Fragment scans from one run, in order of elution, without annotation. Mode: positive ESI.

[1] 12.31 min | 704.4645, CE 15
Mass;Int.
650.8986;100.0
686.0151;77.6
636.5191;66.7
531.5264;59.1
644.3958;55.6
486.5029;54.8
699.0989;51.1
655.5631;50.6
672.0127;50.6
453.1359;47.3
474.2984;46.8
555.8362;46.4
528.1318;46.0
636.5852;43.5
685.1498;43.5
503.5617;40.5
631.1723;38.0
690.9344;38.0

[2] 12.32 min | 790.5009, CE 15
Mass;Int.
739.0394;100.0
760.2234;94.6
714.2214;87.0
671.4324;82.5
754.9644;82.2
713.4302;78.1
715.5916;70.8
783.7474;64.8
724.0480;63.8
650.4080;61.1
617.3786;57.9
482.1992;53.5
662.2894;53.5
760.4604;51.9
740.4693;47.6
515.3246;45.4
758.6396;41.6
688.4026;39.5

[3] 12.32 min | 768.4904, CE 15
Mass;Int.
755.4681;100.0
485.5597;92.4
372.2330;86.3
730.2190;84.0
665.2569;68.7
592.7918;67.9
688.1671;67.2
745.9488;66.4
725.4566;64.9
593.9514;64.1
421.2532;60.3
702.0973;60.3
530.0713;59.5
696.1063;59.5
685.7910;58.8
364.2228;58.0
648.6529;55.0
658.6612;55.0

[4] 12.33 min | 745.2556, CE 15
Mass;Int.
624.2075;100.0
695.4370;85.1
506.4542;74.7
680.6678;72.9
729.7482;72.9
714.8643;64.7
736.0516;61.5
539.6580;57.5
743.7220;54.7
405.8448;53.9
735.0537;52.9
738.4642;50.7
729.2347;49.8
670.2236;48.9
593.8369;48.0
655.2160;44.3
732.4294;43.9
743.5894;43.0

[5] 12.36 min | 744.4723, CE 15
Mass;Int.
713.3552;100.0
671.1212;86.1
732.6321;85.6
697.4543;84.0
744.4804;71.7
693.9457;68.6
734.1442;68.6
558.1697;64.9
430.4718;59.3
737.8117;56.7
737.6752;56.2
480.5403;53.1
694.4430;52.1
718.2986;51.5
547.6756;48.5
724.9678;47.9
699.1854;46.9
194.0278;45.9

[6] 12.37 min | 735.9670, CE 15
Mass;Int.
668.1178;100.0
585.5776;91.0
727.2651;88.8
715.8304;52.8
455.9378;51.1
678.1584;51.1
726.3152;51.1
717.6978;49.4
103.0764;47.2
722.4508;46.6
465.9600;46.1
539.9918;46.1
591.7102;46.1
543.8413;44.4
555.3211;44.4
599.8669;42.7
713.5500;41.6
561.1336;41.0

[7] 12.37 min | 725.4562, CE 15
Mass;Int.
410.7358;100.0
534.5984;91.1
662.2521;90.5
710.8575;76.0
568.5487;72.8
596.1667;72.2
672.1964;69.6
570.3455;64.6
667.9131;63.3
622.9832;61.4
680.2142;59.5
725.4472;58.4
566.7405;57.0
681.9028;57.0
508.1058;55.1
711.4731;54.4
714.4235;53.2
570.5431;50.6

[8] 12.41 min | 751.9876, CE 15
Mass;Int.
521.3276;100.0
435.4640;97.1
729.4151;95.0
699.9545;85.6
647.0623;74.1
573.0266;73.4
569.5402;67.6
574.3541;66.9
551.7445;65.5
698.5712;63.3
418.9677;62.6
741.0747;61.9
583.0338;58.3
575.1841;55.4
720.1102;55.4
729.9037;55.4
497.8058;53.2
623.7552;53.2

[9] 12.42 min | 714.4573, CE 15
Mass;Int.
714.4479;100.0
449.2838;86.7
701.7943;73.9
530.5053;67.8
567.4168;61.6
621.3919;59.9
572.0208;48.0
498.5113;43.1
657.9098;40.5
579.9239;38.7
465.2844;37.4
607.3691;36.5
706.0332;36.5
522.9968;35.2
553.7292;35.2
653.3829;35.2
115.0772;34.3
489.9658;34.3

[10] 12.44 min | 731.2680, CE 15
Mass;Int.
704.7299;100.0
703.7935;98.6
653.0125;92.2
688.2740;90.8
661.9062;88.0
720.6143;84.4
681.2101;83.7
681.0294;80.8
97.9973;76.6
703.8334;73.7
603.5768;72.3
724.5561;71.6
710.6703;70.9
712.4589;69.5
684.1723;68.8
725.1071;68.1
576.0213;66.0
728.4622;64.4

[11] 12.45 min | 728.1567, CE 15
Mass;Int.
574.3525;100.0
516.8035;80.8
296.1875;76.0
725.8075;64.2
679.8170;62.6
666.3964;61.5
540.1272;56.2
710.2089;55.6
646.3977;55.1
694.4433;54.6
644.7555;51.9
719.9456;50.8
626.4127;49.2
481.2928;48.2
463.8030;45.4
587.6875;45.4
522.9929;44.9
159.1397;44.4

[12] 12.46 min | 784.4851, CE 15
Mass;Int.
784.4760;100.0
774.6454;56.0
689.0366;52.1
517.3284;48.7
746.7018;48.3
532.1199;43.7
760.8988;43.7
711.9514;37.8
776.0937;36.7
485.4451;34.4
473.7840;33.6
507.5688;33.2
583.0421;33.2
748.1246;33.2
491.2717;32.8
688.2178;32.8
768.2076;32.1
598.8663;31.7

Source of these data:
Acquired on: Waters SYNAPT G2-S
